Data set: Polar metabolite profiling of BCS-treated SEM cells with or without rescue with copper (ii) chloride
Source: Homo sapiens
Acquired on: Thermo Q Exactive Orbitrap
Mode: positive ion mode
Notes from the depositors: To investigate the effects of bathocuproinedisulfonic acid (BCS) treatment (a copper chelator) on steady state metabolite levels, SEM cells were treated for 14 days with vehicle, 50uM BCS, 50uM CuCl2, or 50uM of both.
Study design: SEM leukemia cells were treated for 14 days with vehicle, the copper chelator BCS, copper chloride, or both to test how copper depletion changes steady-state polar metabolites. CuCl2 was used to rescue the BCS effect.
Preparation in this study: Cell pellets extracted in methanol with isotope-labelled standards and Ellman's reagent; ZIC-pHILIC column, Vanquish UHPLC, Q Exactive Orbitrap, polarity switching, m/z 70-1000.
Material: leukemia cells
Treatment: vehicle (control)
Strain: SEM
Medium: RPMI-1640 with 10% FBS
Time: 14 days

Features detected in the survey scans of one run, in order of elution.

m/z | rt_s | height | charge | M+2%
116.076 | 435 | 7.0e5 | - | -
122.079 | 435 | 3.2e5 | - | -
422.128 | 435 | 2.4e5 | - | -
124.089 | 435 | 2.0e5 | - | -
778.510 | 435 | 1.9e5 | 1 | -
304.247 | 435 | 1.7e5 | - | -
452.320 | 435 | 1.4e5 | - | -
297.134 | 435 | 1.4e5 | - | -
95.060 | 435 | 1.2e5 | - | -
653.008 | 435 | 1.0e5 | - | -
181.122 | 435 | 9.2e4 | - | -
185.117 | 435 | 9.2e4 | - | -
352.320 | 435 | 8.9e4 | - | -
330.007 | 435 | 8.4e4 | - | -
156.102 | 436 | 4.4e5 | - | -
324.091 | 436 | 2.8e5 | - | -
115.466 | 436 | 2.3e5 | - | -
116.680 | 436 | 2.0e5 | - | -
501.389 | 436 | 1.8e5 | - | -
213.123 | 436 | 1.6e5 | - | -
152.016 | 436 | 1.4e5 | - | -
168.123 | 436 | 1.3e5 | - | -
506.256 | 436 | 1.3e5 | - | -
287.013 | 436 | 1.2e5 | - | -
198.185 | 436 | 1.1e5 | - | -
169.122 | 436 | 1.1e5 | - | -
290.269 | 436 | 1.0e5 | - | -
137.096 | 436 | 7.6e4 | - | -
327.157 | 438 | 4.4e5 | - | -
329.047 | 438 | 3.6e5 | - | -
612.995 | 438 | 3.6e5 | 1 | -
178.159 | 438 | 2.2e5 | - | -
289.055 | 438 | 2.0e5 | - | -
322.076 | 438 | 2.0e5 | - | -
231.189 | 438 | 1.7e5 | - | -
244.094 | 438 | 1.4e5 | - | -
128.107 | 438 | 1.3e5 | - | -
333.172 | 438 | 1.2e5 | - | -
187.060 | 438 | 1.0e5 | - | -
354.201 | 438 | 9.6e4 | - | -
195.088 | 438 | 9.2e4 | - | -
365.205 | 438 | 8.5e4 | - | -
498.280 | 438 | 8.0e4 | - | -
421.321 | 438 | 7.5e4 | - | -
177.112 | 438 | 7.3e4 | - | -
362.156 | 438 | 6.6e4 | - | -
121.087 | 439 | 3.3e5 | - | -
157.097 | 439 | 3.1e5 | - | -
231.134 | 439 | 2.1e5 | - | -
112.087 | 439 | 1.3e5 | - | -
506.346 | 439 | 1.3e5 | - | -
139.119 | 439 | 1.0e5 | - | -
413.020 | 439 | 9.8e4 | - | -
123.117 | 439 | 9.5e4 | - | -
179.064 | 439 | 9.0e4 | - | -
186.124 | 439 | 8.8e4 | - | -
534.379 | 439 | 8.7e4 | - | -
396.197 | 439 | 7.8e4 | - | -
198.112 | 439 | 7.1e4 | - | -
186.149 | 439 | 7.0e4 | - | -
186.112 | 439 | 6.6e4 | - | -
610.179 | 439 | 6.6e4 | - | -
462.360 | 439 | 6.3e4 | - | -
116.084 | 441 | 1.4e5 | - | -
359.253 | 441 | 1.1e5 | - | -
151.112 | 441 | 1.1e5 | - | -
158.117 | 441 | 1.1e5 | - | -
171.101 | 441 | 1.0e5 | - | -
159.113 | 441 | 8.1e4 | - | -
123.092 | 441 | 8.0e4 | - | -
652.028 | 441 | 7.9e4 | - | -
133.086 | 441 | 6.9e4 | - | -
329.153 | 441 | 6.7e4 | - | -
448.231 | 441 | 6.6e4 | - | -
758.212 | 441 | 6.4e4 | - | -
71.086 | 441 | 5.9e4 | - | -
136.105 | 441 | 5.7e4 | - | -
147.092 | 442 | 1.9e5 | - | -
196.097 | 442 | 1.1e5 | - | -
293.195 | 442 | 9.7e4 | - | -
388.341 | 442 | 9.2e4 | - | -
143.107 | 442 | 9.2e4 | - | -
163.111 | 442 | 8.5e4 | - | -
146.980 | 444 | 5.0e5 | - | -
158.092 | 444 | 2.0e5 | - | -
247.092 | 444 | 1.3e5 | - | -
286.248 | 444 | 7.9e4 | - | -
89.079 | 444 | 6.2e4 | - | -
279.179 | 444 | 6.2e4 | - | -
340.029 | 444 | 5.6e4 | - | -
241.154 | 445 | 5.9e5 | 1 | -
263.076 | 445 | 3.0e5 | - | -
389.118 | 445 | 1.8e5 | - | -
328.010 | 445 | 8.8e4 | - | -
261.242 | 445 | 6.9e4 | - | -
197.154 | 445 | 6.5e4 | - | -
87.044 | 445 | 5.5e4 | - | -
200.055 | 446 | 4.2e5 | - | -
150.998 | 446 | 1.5e5 | - | -
814.928 | 446 | 9.9e4 | - | -
477.367 | 446 | 7.7e4 | - | -
252.159 | 446 | 7.1e4 | - | -
179.107 | 446 | 6.5e4 | - | -
187.180 | 448 | 2.0e5 | - | -
449.336 | 448 | 1.2e5 | - | -
354.983 | 448 | 9.7e4 | - | -
302.243 | 448 | 7.9e4 | - | -
143.082 | 448 | 6.4e4 | - | -
131.086 | 448 | 6.0e4 | - | -
375.089 | 448 | 5.5e4 | - | -
113.035 | 449 | 1.7e5 | - | -
836.904 | 449 | 7.9e4 | - | -
230.175 | 449 | 6.1e4 | - | -
157.122 | 449 | 5.5e4 | - | -
189.123 | 451 | 4.1e5 | - | -
378.131 | 451 | 2.2e5 | - | -
456.162 | 451 | 1.7e5 | - | -
347.096 | 451 | 1.5e5 | - | -
274.056 | 451 | 9.7e4 | - | -
216.972 | 451 | 9.3e4 | - | -
253.155 | 451 | 7.2e4 | - | -
235.154 | 451 | 6.9e4 | - | -
465.155 | 452 | 9.2e4 | - | -
236.149 | 452 | 9.2e4 | - | -
316.176 | 452 | 8.8e4 | - | -
125.096 | 452 | 8.8e4 | - | -
441.269 | 452 | 7.9e4 | - | -
311.179 | 452 | 7.2e4 | - | -
150.076 | 454 | 2.0e5 | - | -
124.085 | 454 | 1.9e5 | - | -
126.073 | 454 | 1.5e5 | - | -
183.078 | 454 | 1.2e5 | - | -
229.154 | 454 | 1.1e5 | - | -
98.077 | 454 | 9.5e4 | - | -
190.102 | 454 | 9.0e4 | - | -
196.060 | 454 | 8.1e4 | - | -
114.072 | 454 | 8.0e4 | - | -
196.126 | 454 | 6.9e4 | - | -
212.087 | 454 | 6.8e4 | - | -
173.081 | 455 | 6.9e5 | - | -
144.096 | 455 | 5.9e5 | - | -
153.066 | 455 | 2.1e5 | - | -
155.071 | 455 | 1.7e5 | - | -
91.054 | 455 | 1.3e5 | - | -
137.060 | 455 | 1.0e5 | - | -
270.086 | 455 | 1.0e5 | - | -
121.065 | 455 | 9.7e4 | - | -
236.072 | 455 | 9.5e4 | - | -
133.061 | 455 | 8.2e4 | - | -
233.135 | 455 | 7.9e4 | - | -
430.239 | 455 | 5.8e4 | - | -
440.942 | 457 | 1.9e5 | - | -
118.065 | 457 | 1.9e5 | - | -
129.064 | 457 | 1.8e5 | - | -
191.111 | 457 | 1.2e5 | - | -
182.090 | 457 | 1.2e5 | - | -
280.162 | 457 | 1.1e5 | - | -
285.107 | 457 | 1.0e5 | - | -
112.039 | 457 | 9.4e4 | - | -
170.081 | 457 | 9.0e4 | - | -
200.128 | 457 | 7.8e4 | - | -
245.194 | 457 | 7.6e4 | - | -
380.993 | 457 | 6.4e4 | - | -
129.092 | 458 | 3.3e5 | - | -
146.081 | 458 | 1.4e5 | - | -
145.087 | 458 | 1.2e5 | - | -
164.067 | 458 | 9.9e4 | - | -
235.169 | 458 | 7.0e4 | - | -
230.027 | 458 | 6.2e4 | - | -
216.123 | 458 | 5.4e4 | - | -
219.097 | 460 | 4.6e5 | - | -
506.170 | 460 | 1.0e5 | - | -
357.080 | 460 | 6.3e4 | - | -
145.985 | 460 | 5.4e4 | - | -
786.157 | 461 | 2.1e5 | 1 | -
139.018 | 461 | 8.7e4 | - | -
193.095 | 461 | 6.8e4 | - | -
179.064 | 461 | 6.8e4 | - | -
198.124 | 461 | 6.0e4 | - | -
131.085 | 461 | 5.8e4 | - | -
374.985 | 464 | 8.0e4 | - | -
75.055 | 464 | 7.4e4 | - | -
456.916 | 464 | 5.6e4 | - | -
170.129 | 466 | 4.8e5 | - | -
177.160 | 466 | 3.4e5 | - | -
259.042 | 466 | 8.1e4 | - | -
226.159 | 466 | 7.2e4 | - | -
161.092 | 466 | 6.9e4 | - | -
178.134 | 466 | 6.0e4 | - | -
87.044 | 466 | 5.7e4 | - | -
169.061 | 467 | 4.7e5 | - | -
250.051 | 467 | 3.4e5 | - | -
359.012 | 467 | 3.2e5 | - | -
265.032 | 467 | 9.8e4 | - | -
198.149 | 467 | 8.7e4 | - | -
294.081 | 467 | 6.8e4 | - | -
169.134 | 467 | 6.1e4 | - | -
106.086 | 467 | 5.6e4 | - | -
236.014 | 469 | 3.8e5 | - | -
89.034 | 469 | 2.3e5 | - | -
